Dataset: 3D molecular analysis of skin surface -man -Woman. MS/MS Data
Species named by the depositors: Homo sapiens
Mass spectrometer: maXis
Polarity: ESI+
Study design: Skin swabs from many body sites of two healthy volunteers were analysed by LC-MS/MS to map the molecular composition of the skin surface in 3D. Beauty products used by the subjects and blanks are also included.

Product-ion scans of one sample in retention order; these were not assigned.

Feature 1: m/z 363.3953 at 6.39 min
mz,intensity
361.300,620
361.194,603
361.152,672
361.103,448
361.073,500
349.139,672
330.818,689
325.240,689
267.232,551
204.988,913
196.129,775
195.128,947
188.036,999
185.128,620

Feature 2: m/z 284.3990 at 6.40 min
mz,intensity
241.111,999
225.074,639
220.081,460
219.211,699
157.973,699
149.133,799

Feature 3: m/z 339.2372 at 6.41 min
mz,intensity
337.234,599
337.109,999
301.146,505
297.150,529
292.833,693
250.192,588
239.883,505
212.996,552
196.077,470
191.991,458
191.173,505
169.998,482
142.936,999
142.918,517

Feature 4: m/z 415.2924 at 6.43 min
mz,intensity
413.264,943
379.341,389
374.154,365
370.164,420
352.153,507
351.161,349
333.137,999
327.044,373
311.140,389
297.275,523
262.175,389
234.938,349
158.907,389
136.920,396

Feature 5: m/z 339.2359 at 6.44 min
mz,intensity
337.281,68
337.109,233
308.090,323
304.188,248
301.143,999
295.191,338
289.113,203
270.972,233
266.143,173
253.200,75
142.956,285
142.934,984
112.122,225
100.932,293

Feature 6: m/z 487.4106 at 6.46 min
mz,intensity
485.792,190
485.288,214
408.336,268
407.336,999
405.866,70
365.149,78
350.139,75
261.007,69
257.263,66
257.238,118
240.157,95
239.173,84
239.149,141
213.057,66

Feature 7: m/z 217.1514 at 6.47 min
mz,intensity
215.109,740
177.027,740
125.062,740
122.913,999
110.973,851
104.119,277
104.040,333
76.053,629

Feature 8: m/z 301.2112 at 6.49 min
mz,intensity
299.246,400
285.919,999
261.181,924
251.093,774
247.130,749
237.222,899
173.128,375
140.960,849

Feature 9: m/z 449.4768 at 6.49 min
mz,intensity
446.764,745
419.169,846
407.216,914
407.178,796
392.379,694
391.367,711
346.328,897
339.341,677
324.329,694
317.791,762
257.250,796
243.937,999
233.042,694
177.113,796

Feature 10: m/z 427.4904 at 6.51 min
mz,intensity
425.290,41
384.181,56
367.212,42
341.198,46
325.327,347
324.326,999
323.166,46
310.277,56
309.275,70
273.227,48
232.244,41
178.119,45
151.119,47
141.980,39

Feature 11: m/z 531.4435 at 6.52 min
mz,intensity
529.359,325
529.308,244
521.280,244
494.919,190
463.274,174
452.371,279
451.362,999
387.836,186
362.943,213
348.180,178
283.176,275
257.244,182
248.110,174
133.089,252

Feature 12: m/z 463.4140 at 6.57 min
mz,intensity
461.276,657
460.279,885
459.278,585
439.259,999
417.187,757
400.779,785
355.251,671
310.164,571
271.982,542
215.074,742
208.901,585
191.107,585
158.942,742
156.073,628

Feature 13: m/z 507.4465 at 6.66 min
mz,intensity
505.299,766
483.818,749
477.240,733
468.798,699
467.816,766
308.282,849
271.159,999
267.173,716
244.092,783
241.219,833
232.128,816
203.141,849
178.996,766
155.066,733

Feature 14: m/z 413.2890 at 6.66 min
mz,intensity
413.287,655
411.388,819
411.353,819
399.223,999
395.182,753
370.127,819
348.017,753
343.982,835
330.760,622
266.166,672
227.126,622
192.825,851
158.922,917
140.967,835

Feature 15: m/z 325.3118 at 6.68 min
mz,intensity
323.262,779
305.164,679
285.277,559
284.820,839
278.080,619
269.148,939
253.052,959
227.988,559
215.226,599
180.055,899
171.079,879
121.106,999
117.974,839
85.889,679

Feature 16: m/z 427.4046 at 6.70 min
mz,intensity
425.368,486
425.283,802
411.312,552
391.320,526
387.206,618
325.337,460
324.324,644
323.223,657
311.291,999
293.212,605
268.766,473
267.271,473
217.016,513
165.967,671

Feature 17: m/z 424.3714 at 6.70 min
mz,intensity
422.234,597
415.276,749
414.790,569
400.138,749
391.190,735
361.198,763
317.217,541
305.230,722
303.921,680
269.161,583
240.911,680
240.182,555
198.116,749
155.103,999

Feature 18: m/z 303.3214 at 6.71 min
mz,intensity
301.259,525
301.211,728
285.209,559
282.859,643
277.961,576
261.184,508
245.113,694
227.058,525
213.237,559
211.208,745
169.954,643
129.052,999
128.964,643
75.994,677

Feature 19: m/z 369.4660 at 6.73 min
mz,intensity
367.357,542
367.274,559
367.220,423
366.858,762
348.243,423
333.142,982
324.326,711
319.154,999
312.162,203
309.198,796
304.167,542
280.841,508
275.168,728

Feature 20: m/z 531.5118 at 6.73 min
mz,intensity
529.346,999
494.140,757
493.017,854
381.258,773
367.754,693
329.225,821
325.674,838
293.000,741
283.269,870
230.205,773
221.121,709
199.128,966
121.067,677
117.078,741

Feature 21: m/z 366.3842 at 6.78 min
mz,intensity
283.870,480
279.914,539
238.950,819
233.954,620
186.982,899
154.813,640
99.042,999

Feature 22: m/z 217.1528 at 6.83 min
mz,intensity
215.202,961
215.103,264
194.003,886
184.133,999
174.994,566
167.128,660
153.026,754
147.964,584
98.854,528

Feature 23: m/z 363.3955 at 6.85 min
mz,intensity
361.224,384
324.239,505
320.143,329
297.235,779
297.146,384
283.240,373
282.244,428
281.838,285
281.245,999
277.198,560
261.065,505
226.949,351
195.127,626
133.088,329

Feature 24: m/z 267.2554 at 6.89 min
mz,intensity
265.206,632
265.141,856
247.240,979
223.120,591
209.146,673
203.016,693
160.134,958
152.965,856
139.142,367
138.137,673
131.039,448
129.113,999
95.088,550

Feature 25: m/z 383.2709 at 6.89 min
mz,intensity
383.270,485
381.293,999
367.281,472
347.268,597
337.811,569
305.174,680
295.814,597
293.955,472
247.021,569
233.915,430
205.162,860
137.114,430
129.045,597
115.955,527

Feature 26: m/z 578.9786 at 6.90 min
mz,intensity
577.421,429
577.363,330
576.410,999
575.413,779
571.478,340
567.988,335
565.165,580
565.000,617
564.848,356
557.636,340
557.477,293
550.345,309
542.813,314
409.655,324

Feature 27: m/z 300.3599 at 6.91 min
mz,intensity
285.269,603
283.280,844
283.260,706
258.246,620
257.243,620
245.222,620
239.889,723
239.245,655
193.156,603
177.917,999
177.119,930
121.847,655
110.102,793
98.060,637

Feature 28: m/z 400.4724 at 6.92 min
mz,intensity
388.981,481
384.875,594
355.326,999
339.400,759
327.231,455
312.292,734
311.295,974
310.221,481
308.995,544
290.214,772
264.976,734
233.157,430
161.967,556
156.989,481

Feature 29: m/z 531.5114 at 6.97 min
mz,intensity
529.316,564
528.647,694
520.970,999
520.648,641
491.287,554
391.099,510
346.908,445
283.270,608
229.137,500
211.205,500
168.088,597
139.071,510
117.053,434
102.096,500

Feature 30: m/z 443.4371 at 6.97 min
mz,intensity
441.765,827
441.238,672
425.339,706
418.888,741
401.799,620
387.119,689
377.119,999
372.048,758
361.152,603
285.185,775
275.131,723
255.196,844
228.929,723
175.007,706

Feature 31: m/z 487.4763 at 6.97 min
mz,intensity
485.287,999
484.339,811
469.354,811
440.824,773
419.336,999
367.720,791
359.739,791
309.153,791
256.102,923
208.875,905
145.016,830
135.000,830
125.095,867
100.862,980

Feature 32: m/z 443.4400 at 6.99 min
mz,intensity
441.364,545
441.247,581
424.764,836
424.342,599
382.408,999
371.238,908
358.243,636
354.299,854
283.166,890
271.202,599
188.033,508
173.135,617
165.122,781
99.067,617

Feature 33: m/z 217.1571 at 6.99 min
mz,intensity
215.133,500
201.242,281
201.155,859
176.966,640
175.816,312
168.045,781
129.991,999
129.072,593
101.058,515

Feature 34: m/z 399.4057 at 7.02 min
mz,intensity
397.317,500
397.276,709
397.234,790
382.934,596
381.817,661
350.195,500
340.941,548
340.750,483
340.251,500
312.292,999
311.297,613
309.293,564
275.042,661
142.937,532

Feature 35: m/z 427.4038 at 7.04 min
mz,intensity
427.401,764
425.372,764
409.341,646
393.310,901
377.730,705
366.949,940
324.333,725
298.344,686
296.156,999
290.099,881
166.093,843
154.962,901
107.036,999
98.986,745

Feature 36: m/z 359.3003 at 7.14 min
mz,intensity
357.400,266
357.292,573
341.320,586
321.166,133
315.949,400
303.217,466
294.214,586
268.297,999
176.223,240
165.020,653
134.945,333

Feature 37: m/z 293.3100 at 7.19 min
mz,intensity
273.224,192
267.157,172
196.989,245
166.945,278
161.140,337
160.132,999

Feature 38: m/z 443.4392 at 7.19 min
mz,intensity
423.306,693
385.683,806
382.930,596
381.844,999
311.305,644
287.006,644
260.821,596
235.033,870
215.139,725
194.844,596
160.172,693
132.103,644
111.117,628
93.899,677

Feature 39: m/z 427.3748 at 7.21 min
mz,intensity
425.289,133
382.918,127
349.327,160
348.352,130
348.311,133
347.313,999
343.193,139
325.326,133
322.354,136
309.275,133
281.118,136
241.111,151
151.096,340
148.865,124

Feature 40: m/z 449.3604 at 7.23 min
mz,intensity
449.355,149
447.296,156
447.269,106
419.250,106
400.277,110
370.306,252
369.346,159
369.295,999
363.944,149
208.921,116
159.945,106
158.021,143
155.108,106
81.867,202

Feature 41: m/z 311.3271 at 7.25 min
mz,intensity
309.121,999
249.252,521
244.907,738
235.948,803
226.940,630
212.999,564
206.984,630
166.947,521
128.950,868

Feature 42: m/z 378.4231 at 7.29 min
mz,intensity
368.200,870
364.685,822
349.291,676
329.156,789
321.247,612
312.985,596
289.716,999
268.932,580
253.248,645
247.273,628
244.198,628
201.157,580
178.922,806
147.120,693

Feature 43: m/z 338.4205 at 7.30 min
mz,intensity
321.320,999
303.310,458
282.273,440
271.139,302
255.250,339
227.213,321
223.239,348
212.201,422
210.076,312
208.211,431
205.193,367
163.149,403
128.124,568
114.091,467

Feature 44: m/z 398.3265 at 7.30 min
mz,intensity
396.370,814
396.308,851
383.303,740
363.322,740
314.137,796
304.108,925
272.757,684
268.103,944
267.098,684
198.250,666
149.021,999
138.094,722
137.084,832
128.950,703

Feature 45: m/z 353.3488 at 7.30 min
mz,intensity
351.279,210
349.295,180
338.340,999
332.309,239
331.299,437
322.804,260
321.316,311
321.198,277
296.279,185
282.276,193
268.264,180
181.191,189
142.103,193
124.111,239

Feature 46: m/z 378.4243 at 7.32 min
mz,intensity
376.246,524
339.184,524
335.208,393
293.174,541
292.966,639
264.924,377
258.013,475
233.954,737
212.935,246
212.915,475
198.957,590
190.909,721
135.003,934
108.955,999

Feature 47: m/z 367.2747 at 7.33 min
mz,intensity
367.277,724
365.217,623
365.131,999
313.165,782
301.204,449
300.202,536
299.189,521
277.208,521
246.973,550
238.256,623
160.994,768
156.136,869
142.941,594
115.093,579

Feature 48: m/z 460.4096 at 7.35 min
mz,intensity
458.417,248
458.353,999
458.311,775
452.274,399
444.329,224
423.138,272
420.205,312
418.107,232
340.328,256
339.322,631
332.195,280
279.010,232
268.975,280
261.097,272

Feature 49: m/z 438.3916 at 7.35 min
mz,intensity
427.299,823
406.207,607
402.167,580
376.853,702
373.212,702
371.653,580
367.114,554
364.264,729
343.223,607
329.199,999
328.958,607
251.128,567
182.090,594
147.120,675

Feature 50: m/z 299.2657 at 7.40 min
mz,intensity
297.098,608
271.222,868
258.253,955
257.249,738
238.231,847
236.111,738
235.204,999
229.035,782
221.219,630
197.154,955
181.162,933
148.856,955
122.105,955
121.100,999

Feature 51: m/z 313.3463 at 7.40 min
mz,intensity
311.214,150
311.162,999
293.185,242
288.218,132
243.056,180
239.234,185
203.101,172
152.999,185
146.080,282
143.025,167
135.049,185
125.135,295
117.087,172
107.084,207

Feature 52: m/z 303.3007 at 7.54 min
mz,intensity
301.194,595
301.125,595
301.097,978
300.817,298
285.189,531
217.093,935
193.110,957
176.065,999
98.105,999

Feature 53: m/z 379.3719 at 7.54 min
mz,intensity
377.224,904
377.174,811
317.164,735
314.840,434
311.340,434
295.191,792
291.918,641
283.177,452
250.104,396
170.996,170
131.001,999

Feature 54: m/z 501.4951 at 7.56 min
mz,intensity
494.273,762
465.251,694
459.197,745
454.528,914
443.218,677
440.015,948
413.227,999
326.321,694
294.942,897
284.269,728
226.947,694
221.086,762
162.119,677
104.996,914

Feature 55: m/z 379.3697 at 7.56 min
mz,intensity
377.309,999
377.278,563
376.158,254
337.168,563
312.982,509
288.928,799
251.125,836
189.003,727

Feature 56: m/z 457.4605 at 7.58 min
mz,intensity
455.332,999
453.946,561
427.261,597
398.122,609
393.203,451
387.992,500
384.699,536
383.288,524
313.270,439
313.150,512
307.790,439
231.968,573
215.810,475
206.023,695

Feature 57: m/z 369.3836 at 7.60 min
mz,intensity
367.287,982
310.884,620
301.208,620
301.059,724
299.979,999
243.297,741
243.083,792
235.130,620
223.177,689
197.145,603
179.151,689
179.060,775
152.947,724
123.131,637

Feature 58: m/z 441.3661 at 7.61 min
mz,intensity
439.225,765
438.772,978
407.346,914
395.344,829
381.300,659
371.292,935
361.322,999
353.828,701
312.253,871
266.250,680
263.230,808
199.159,893
165.015,871
151.092,744

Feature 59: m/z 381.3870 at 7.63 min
mz,intensity
379.810,197
379.333,447
378.798,460
342.206,526
339.151,368
317.301,223
315.002,999
314.208,460
299.276,486
138.956,184
136.001,447

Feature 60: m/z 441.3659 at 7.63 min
mz,intensity
441.368,822
439.335,862
439.251,666
439.222,705
438.293,725
425.335,705
419.283,940
386.102,940
381.312,744
373.228,842
349.046,862
341.246,842
213.144,783
80.063,999

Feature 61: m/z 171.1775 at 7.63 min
mz,intensity
166.090,118
124.973,901
113.939,999
102.034,705

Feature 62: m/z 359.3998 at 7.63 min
mz,intensity
357.187,257
343.123,270
342.307,398
341.306,999
340.244,290
323.212,283
285.284,338
279.219,290
268.270,263
267.271,250
249.261,351
199.204,277
173.078,324
158.962,310

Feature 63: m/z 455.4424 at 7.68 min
mz,intensity
453.383,727
441.527,618
439.343,799
423.773,963
421.744,999
417.306,908
413.186,763
395.365,672
390.962,636
373.250,636
320.966,672
317.912,636
317.054,636
188.126,581

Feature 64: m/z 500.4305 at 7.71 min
mz,intensity
498.315,980
497.380,921
482.484,725
481.370,706
453.231,764
447.315,646
405.028,823
362.920,607
341.272,784
339.239,803
333.124,627
312.306,999
226.947,823
145.119,803

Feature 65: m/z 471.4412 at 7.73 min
mz,intensity
469.772,914
469.386,999
469.353,563
469.304,704
453.273,732
432.302,479
401.297,464
357.851,619
343.230,661
316.030,619
313.274,577
265.961,492
239.085,535
184.890,647

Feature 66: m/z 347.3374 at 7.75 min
mz,intensity
345.235,707
345.075,957
305.146,874
301.052,874
300.814,770
298.894,603
289.909,811
286.807,791
262.917,749
247.211,832
202.186,978
199.139,707
138.127,707
107.967,999

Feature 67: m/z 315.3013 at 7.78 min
mz,intensity
313.207,952
311.213,906
296.234,697
284.191,929
277.257,860
272.793,999
270.726,139
261.763,325
225.154,674
219.167,604
209.022,860

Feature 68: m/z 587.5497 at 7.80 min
mz,intensity
585.375,703
585.157,520
561.716,999
516.782,732
499.341,520
447.252,633
380.861,619
333.138,605
315.009,689
299.273,619
270.979,605
246.070,577
235.130,506
217.119,492

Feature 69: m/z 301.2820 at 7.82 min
mz,intensity
295.198,245
259.253,435
259.159,221
258.279,202
258.249,999
252.988,239
252.871,319
252.175,325
243.195,362
239.236,288
220.004,239
197.081,227
170.135,392
115.110,276

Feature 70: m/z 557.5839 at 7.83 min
mz,intensity
555.395,46
554.862,57
542.442,48
523.358,46
519.414,46
497.361,42
472.363,39
303.222,58
302.210,214
301.212,999
270.298,41
217.098,42
141.089,40
129.072,49

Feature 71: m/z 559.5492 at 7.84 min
mz,intensity
557.654,184
557.269,156
556.477,168
539.443,164
493.357,164
413.331,180
367.246,164
336.254,180
302.215,487
301.211,999
298.306,176
257.145,201
121.073,197
117.074,172

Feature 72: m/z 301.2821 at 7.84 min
mz,intensity
299.355,427
285.276,300
276.261,236
259.265,336
258.251,999
257.777,363
252.884,363
240.241,981
206.166,400
142.017,572
133.079,427
110.102,418
99.984,191
88.093,472

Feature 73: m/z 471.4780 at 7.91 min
mz,intensity
469.401,655
451.335,999
437.360,775
418.343,947
417.347,603
406.307,552
396.283,741
374.948,534
355.353,931
309.122,637
279.186,637
270.979,672
268.955,724
240.976,793

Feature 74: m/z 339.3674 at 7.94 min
mz,intensity
337.103,740
277.785,592
267.261,481
232.750,314
209.183,555
160.983,610
154.170,795
154.131,721
135.005,999
119.137,629
104.135,758

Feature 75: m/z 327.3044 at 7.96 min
mz,intensity
303.234,576
292.193,373
283.256,373
281.284,644
267.251,576
266.260,999
264.872,627
221.231,711
164.160,711
135.002,762
125.091,440
121.108,796
111.082,711

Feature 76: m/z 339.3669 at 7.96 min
mz,intensity
337.196,446
337.120,624
322.315,749
322.204,642
320.260,482
270.975,571
235.243,892
223.016,642
213.138,874
165.058,696
153.990,571
153.164,606
140.983,999
135.000,785

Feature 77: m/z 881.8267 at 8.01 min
mz,intensity
879.540,745
870.512,999
822.513,856
819.452,730
694.438,793
682.337,856
545.394,919
488.306,824
479.326,872
381.013,761
301.708,745
300.993,936
284.263,856
283.264,682

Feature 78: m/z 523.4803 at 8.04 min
mz,intensity
509.374,891
506.218,763
489.296,799
481.397,708
480.219,763
455.245,690
389.162,799
384.302,891
381.297,672
298.352,999
221.136,836
167.931,636
149.099,799
95.082,891

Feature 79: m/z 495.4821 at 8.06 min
mz,intensity
493.357,711
493.282,672
481.056,942
458.238,749
458.132,865
455.240,788
441.205,999
411.251,845
368.651,711
362.928,922
278.787,615
263.191,692
226.962,960
221.222,865

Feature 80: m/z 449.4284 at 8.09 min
mz,intensity
447.281,261
447.210,367
447.122,211
382.293,397
381.292,999
328.214,206
319.260,231
319.093,251
315.003,231
270.992,206
264.924,211
239.239,191
180.982,226
175.112,221

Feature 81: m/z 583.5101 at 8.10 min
mz,intensity
581.351,517
580.896,999
575.337,517
552.296,517
537.286,705
450.979,553
443.280,517
416.261,505
338.960,517
271.982,505
269.141,658
265.138,494
217.121,505
135.011,705

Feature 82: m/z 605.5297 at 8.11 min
mz,intensity
603.908,412
603.404,999
594.391,333
548.855,333
543.164,333
485.285,388
471.342,365
427.742,460
315.224,285
273.056,278
265.144,317
264.901,325
243.083,396
166.013,278

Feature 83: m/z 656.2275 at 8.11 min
mz,intensity
654.483,846
654.366,728
648.864,762
647.385,999
646.211,728
640.372,948
636.576,728
632.721,965
545.337,711
539.775,745
521.356,795
508.305,812
486.390,745
363.310,762

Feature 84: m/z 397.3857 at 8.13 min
mz,intensity
397.384,819
395.285,460
395.229,599
388.741,440
378.287,819
353.304,759
329.234,999
327.209,739
257.224,759
243.099,819
189.159,659
124.080,939

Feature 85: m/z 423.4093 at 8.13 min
mz,intensity
421.290,843
421.257,977
385.233,799
377.131,577
362.295,599
359.204,910
357.148,577
353.263,732
341.257,999
288.919,888
216.946,999
184.898,644
173.080,532
118.970,755

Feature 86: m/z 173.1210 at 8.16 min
mz,intensity
171.219,220
165.217,999
159.088,609
144.980,288
144.000,644

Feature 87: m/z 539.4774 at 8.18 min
mz,intensity
537.377,999
537.219,191
535.113,223
528.352,223
474.940,287
452.833,181
451.783,175
438.230,260
406.949,229
361.251,186
304.973,234
270.975,276
197.100,202
173.075,239

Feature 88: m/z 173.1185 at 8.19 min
mz,intensity
158.118,588
156.041,392
133.079,882
130.037,999

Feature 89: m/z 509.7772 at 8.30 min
mz,intensity
508.261,812
508.010,827
507.669,686
507.400,671
507.325,999
506.584,655
472.489,624
449.810,655
409.285,609
324.907,999
275.105,655
259.079,796
215.086,624
163.035,577

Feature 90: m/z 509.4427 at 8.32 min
mz,intensity
507.797,698
507.322,571
507.027,872
506.348,999
502.026,888
473.332,746
463.244,682
442.338,825
367.140,523
358.269,682
288.180,698
242.900,634
183.095,777
145.102,920

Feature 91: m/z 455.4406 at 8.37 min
mz,intensity
453.285,932
453.201,977
396.191,999
394.115,577
387.238,932
362.928,866
355.386,711
331.322,999
290.685,821
254.151,688
216.922,666
154.158,888
153.122,955
147.910,843
